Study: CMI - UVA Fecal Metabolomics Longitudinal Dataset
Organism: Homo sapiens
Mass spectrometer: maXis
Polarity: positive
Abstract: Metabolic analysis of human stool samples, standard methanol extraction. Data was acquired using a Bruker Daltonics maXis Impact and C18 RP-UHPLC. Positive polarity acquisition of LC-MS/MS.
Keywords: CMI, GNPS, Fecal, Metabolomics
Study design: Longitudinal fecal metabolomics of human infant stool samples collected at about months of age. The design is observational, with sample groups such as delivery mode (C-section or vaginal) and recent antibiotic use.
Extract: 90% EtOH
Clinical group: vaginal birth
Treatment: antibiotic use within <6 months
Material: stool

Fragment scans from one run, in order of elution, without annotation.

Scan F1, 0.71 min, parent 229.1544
strong (>30%): 149.0595 105.0319 229.1553 84.9598
medium (5-30%): 97.0633 123.0429 202.1478 130.9976 151.0488 107.0388

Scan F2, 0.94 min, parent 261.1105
strong (>30%): 246.1334 200.1255
medium (5-30%): 86.0970 100.0738 149.0120 244.1153 98.0947 142.0918 131.0560 128.1051

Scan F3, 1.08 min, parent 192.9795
strong (>30%): 164.9860 148.9899
medium (5-30%): 167.0234 84.9579 146.9790 135.0424 170.9742 132.0051 134.9947 175.0296

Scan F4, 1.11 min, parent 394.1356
strong (>30%): 179.0352 316.1043 358.1139 238.0718 196.0641 376.1292 152.0430
medium (5-30%): 298.0874 178.0491 274.0882

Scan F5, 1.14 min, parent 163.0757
strong (>30%): 105.0323 84.9592 163.0743
medium (5-30%): 102.9701 106.0355 120.0812 122.0548 135.0487 98.9688 144.9577

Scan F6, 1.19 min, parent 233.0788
strong (>30%): 233.0799 84.9613
medium (5-30%): 192.9972 105.0351 162.0057 187.1446 132.1043 145.0253 148.8616 197.9741

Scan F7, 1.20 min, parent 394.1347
strong (>30%): 179.0345 298.0924 376.1250 337.1071
medium (5-30%): 358.1174 233.0848 359.1827 238.0710 178.0530 316.1021

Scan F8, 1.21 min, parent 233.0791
strong (>30%): 233.0784
medium (5-30%): 84.9587 86.0970 105.0344 125.9877 143.9943 190.9719 112.0744 120.9481 192.9978

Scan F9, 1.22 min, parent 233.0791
strong (>30%): 233.0812 84.9588
medium (5-30%): 205.0372 209.0336 187.1328 147.9621 210.9862 128.0479 86.0945 85.0096

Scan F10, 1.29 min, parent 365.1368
strong (>30%): 365.1366
medium (5-30%): 281.1503 329.1671 203.1426 230.1390 160.9966
weak (<5%): 188.1171 272.3237 115.0374 86.0980

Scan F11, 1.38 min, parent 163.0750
strong (>30%): 84.9581 105.0319 163.0790
medium (5-30%): 77.0415 144.9585 145.0841 126.0383 133.0326 102.9709 100.9298

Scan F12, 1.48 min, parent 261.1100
strong (>30%): 261.1123 242.1457 185.9894
medium (5-30%): 86.0956 149.0134 131.0005 197.1259 159.9712 160.9895 243.1460

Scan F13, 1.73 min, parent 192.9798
strong (>30%): 164.9857 192.9800 84.9602 128.9845
medium (5-30%): 135.0407 146.9947 177.0073 134.0462 148.9913 165.9859

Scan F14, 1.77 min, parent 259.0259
strong (>30%): 131.0018 149.0146 184.9872 84.0425 223.0482
medium (5-30%): 212.0663 148.0599 109.0688 167.0243 166.9825

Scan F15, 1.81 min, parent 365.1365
strong (>30%): 365.1386
medium (5-30%): 329.1727 155.0165 168.9317 256.9845 85.0247 158.0725 233.0844 239.1362 281.1450

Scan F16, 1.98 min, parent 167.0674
strong (>30%): 84.9581
medium (5-30%): 130.9666 109.0683 124.0775 125.9825 102.9698 139.1209 88.9524 121.1033 149.0131

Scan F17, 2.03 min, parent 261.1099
strong (>30%): 261.1133 131.0017
medium (5-30%): 168.9802 84.9589 223.0515 145.0405 235.0798 115.0405 98.0585 186.9898

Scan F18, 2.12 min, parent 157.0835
strong (>30%): 157.0854 112.0283
medium (5-30%): 117.0252 112.0849 97.0628 106.9902 148.0207 139.0776 139.9613 140.9643

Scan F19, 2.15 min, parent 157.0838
strong (>30%): 157.0839
medium (5-30%): 112.0274 114.0505 124.9703 93.0191 147.0514 153.9625 154.8321 106.9622
weak (<5%): 114.1419

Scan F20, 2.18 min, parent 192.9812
strong (>30%): 164.9832 192.9792 84.9603 148.9863
medium (5-30%): 146.9736 100.9923 112.0290 134.9762 131.0027 108.9881

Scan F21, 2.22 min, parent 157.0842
strong (>30%): 112.0286 157.0843
medium (5-30%): 90.0133 121.0311 98.9756 106.9910 75.0089 84.0130 116.9674 81.0619

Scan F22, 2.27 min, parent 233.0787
strong (>30%): 233.0801
medium (5-30%): 105.0332 181.0391 84.9586 192.9805
weak (<5%): 214.1151 162.0074 160.9907 149.0022 144.9613

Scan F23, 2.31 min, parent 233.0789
strong (>30%): 233.0800 84.9592
medium (5-30%): 143.9970 105.0316 190.9625 125.9858 100.9668 162.0076 164.9899 163.0239

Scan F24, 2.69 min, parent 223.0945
strong (>30%): 223.0938
medium (5-30%): 207.1390 120.0804 135.1035 99.0447 91.0551 87.0456 162.1299 79.0530 139.1105

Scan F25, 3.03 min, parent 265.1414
strong (>30%): 265.1435
medium (5-30%): 247.1400
weak (<5%): 133.1012 91.0534 131.0868 229.0739 105.0322 141.0454 237.0756 249.1128

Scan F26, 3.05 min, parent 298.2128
strong (>30%): 211.0743 225.0880 206.1639 93.0689 107.0484 109.0640 237.0911 105.0692 155.1051 132.0568

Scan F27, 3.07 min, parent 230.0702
strong (>30%): 105.0331 150.0632 230.0707 149.0596
medium (5-30%): 197.0123 106.0361 215.0224 179.0013 160.9903 207.0557

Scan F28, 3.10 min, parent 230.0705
strong (>30%): 105.0333 150.0637 149.0600 230.0712
medium (5-30%): 197.0126 160.9899 106.0364 215.0221 207.0544 179.0019

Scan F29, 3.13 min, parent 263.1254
strong (>30%): 263.1284
medium (5-30%): 162.0898 105.0696 105.0344 229.1229 177.0427 85.1002 81.0671 189.1253 148.9887

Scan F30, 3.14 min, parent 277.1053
strong (>30%): 277.1064
medium (5-30%): 127.1146 155.1100 99.0806 149.0309 125.0945 107.0524 131.0067 220.1677 168.0743

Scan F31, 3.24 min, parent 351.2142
strong (>30%): 351.2166 349.1992
medium (5-30%): 139.1129
weak (<5%): 332.2779 85.0628 155.0887 159.1178 334.1998 99.0471 305.1844

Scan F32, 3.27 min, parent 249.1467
strong (>30%): 249.1481
medium (5-30%): 176.0946 107.1437 208.0791 128.0674 111.0222 149.1292 185.1035 109.0764 119.0815

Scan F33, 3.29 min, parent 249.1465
strong (>30%): 249.1468
medium (5-30%): 147.1146 190.1241 111.0399 239.1242 204.1087 130.9998 121.1009 211.0850 182.1529

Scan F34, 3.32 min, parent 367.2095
strong (>30%): 195.0997 365.1351
medium (5-30%): 367.2104 365.1985 196.0994 193.1077
weak (<5%): 210.1027 230.0830 180.1086 155.1063

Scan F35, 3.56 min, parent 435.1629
strong (>30%): 435.1634
medium (5-30%): 245.1394 227.1297 415.2322 125.0959 189.1129 97.1000 397.2218 171.1034
weak (<5%): 246.1414

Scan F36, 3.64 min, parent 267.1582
strong (>30%): 267.1561
medium (5-30%): 105.0330 215.0249 112.9907 163.1158 191.1414 150.1247 249.1944 251.1681 242.1031

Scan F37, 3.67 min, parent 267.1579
strong (>30%): 267.1562
medium (5-30%): 109.0654 107.0861 150.1406 179.0038 152.0509 195.0274 225.1358 163.1116 98.1058

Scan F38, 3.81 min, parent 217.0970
strong (>30%): 217.0936
medium (5-30%): 177.0905 120.0248 120.9347 133.0986 162.0935 159.1094 139.1178 183.0982 85.0580

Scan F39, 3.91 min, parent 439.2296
strong (>30%): 439.2324
medium (5-30%): 437.3180 175.1178 436.2738 403.2361 437.2789 393.1598 420.2982 246.1603 144.0813

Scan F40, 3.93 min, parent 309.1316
strong (>30%): 309.1338
medium (5-30%): 79.0563 145.0993 253.1682 249.1628 138.0952 119.0825 143.1031
weak (<5%): 293.2128 101.0584

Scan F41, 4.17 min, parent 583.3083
strong (>30%): 583.3126 337.1068
medium (5-30%): 338.1164 581.3282 581.2950 267.1615 227.1267 267.1230 179.0068 97.1022

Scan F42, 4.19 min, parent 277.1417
strong (>30%): 277.1382
medium (5-30%): 95.0868 109.1035 212.2117 149.0589 181.1237 241.2155 235.0975 165.0952 117.0713

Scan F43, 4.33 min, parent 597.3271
strong (>30%): 597.3264
medium (5-30%): 595.3430 227.1299
weak (<5%): 125.0957 410.2331 595.3951 139.1114 97.1008 183.1032 83.0484

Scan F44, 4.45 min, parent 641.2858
strong (>30%): 641.2871 227.1272 209.0490 227.0600 263.0812 245.0681
medium (5-30%): 453.1789 246.0687 153.0186 171.1015

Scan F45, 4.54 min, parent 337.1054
strong (>30%): 335.2207 337.1044

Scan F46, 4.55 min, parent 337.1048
strong (>30%): 335.2202 337.1074

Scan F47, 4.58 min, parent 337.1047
strong (>30%): 337.1065 335.2206
weak (<5%): 236.1199

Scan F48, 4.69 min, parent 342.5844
strong (>30%): 105.0331 149.0602 283.0271
medium (5-30%): 77.0376 265.0180 106.0364 163.0755 239.0029
weak (<5%): 150.9842 285.0272

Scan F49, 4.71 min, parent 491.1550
strong (>30%): 334.0974
medium (5-30%): 105.0332 149.0602 160.9905 179.0019 197.0145 335.0989
weak (<5%): 215.0222 475.1075

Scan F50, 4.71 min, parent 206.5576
strong (>30%): 105.0348
medium (5-30%): 179.0008 106.0365 197.0114 160.9918 165.9949 100.9686 117.0027 150.1155 77.0418

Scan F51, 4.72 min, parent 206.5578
strong (>30%): 105.0331
medium (5-30%): 197.0156 179.0104 106.0367 204.0548 160.9911 187.1163
weak (<5%): 81.0373 128.0463 133.1005

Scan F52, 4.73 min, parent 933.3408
strong (>30%): 619.2253 469.0495
medium (5-30%): 620.2314 160.9903 451.0411 179.0001 149.0604 621.2325 637.2383 197.0098

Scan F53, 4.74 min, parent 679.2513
strong (>30%): 365.1368 337.1021
medium (5-30%): 619.2292 366.1400 620.2274 338.1130 469.0481 365.2256 160.9978 363.2179

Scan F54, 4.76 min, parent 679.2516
strong (>30%): 365.1364 337.1054
medium (5-30%): 366.1388 619.2193 338.1093 149.0617
weak (<5%): 451.0334 337.0723 93.0696 469.0491

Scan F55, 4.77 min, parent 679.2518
strong (>30%): 365.1387 337.1060
medium (5-30%): 366.1314 338.1166 619.2411 263.2350 123.1180 197.0124 184.0770 677.4212

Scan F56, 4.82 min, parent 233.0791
strong (>30%): 233.0798
medium (5-30%): 109.1002 173.1527 158.9184 210.9256 179.0015 171.1189 115.0532 207.0600 164.9798

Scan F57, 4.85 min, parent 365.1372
strong (>30%): 365.1408
medium (5-30%): 131.0764 81.0732 222.1477 123.0010 141.0961 147.0788 209.1510 251.1297 298.1623

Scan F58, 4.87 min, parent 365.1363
strong (>30%): 365.1385
medium (5-30%): 363.2535 105.0354 209.1222 363.1668 219.1405 155.1140 227.1460 293.1423
weak (<5%): 216.1351

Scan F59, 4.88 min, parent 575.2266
strong (>30%): 337.1068 261.1085
medium (5-30%): 160.9919 338.0883 561.3782 341.1241 111.0435 89.0579 147.0819 275.2015

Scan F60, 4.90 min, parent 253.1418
strong (>30%): 253.1435
medium (5-30%): 249.0602 139.1145 83.0835 149.0128 234.1029 110.9723 231.0470 149.0495 97.0641
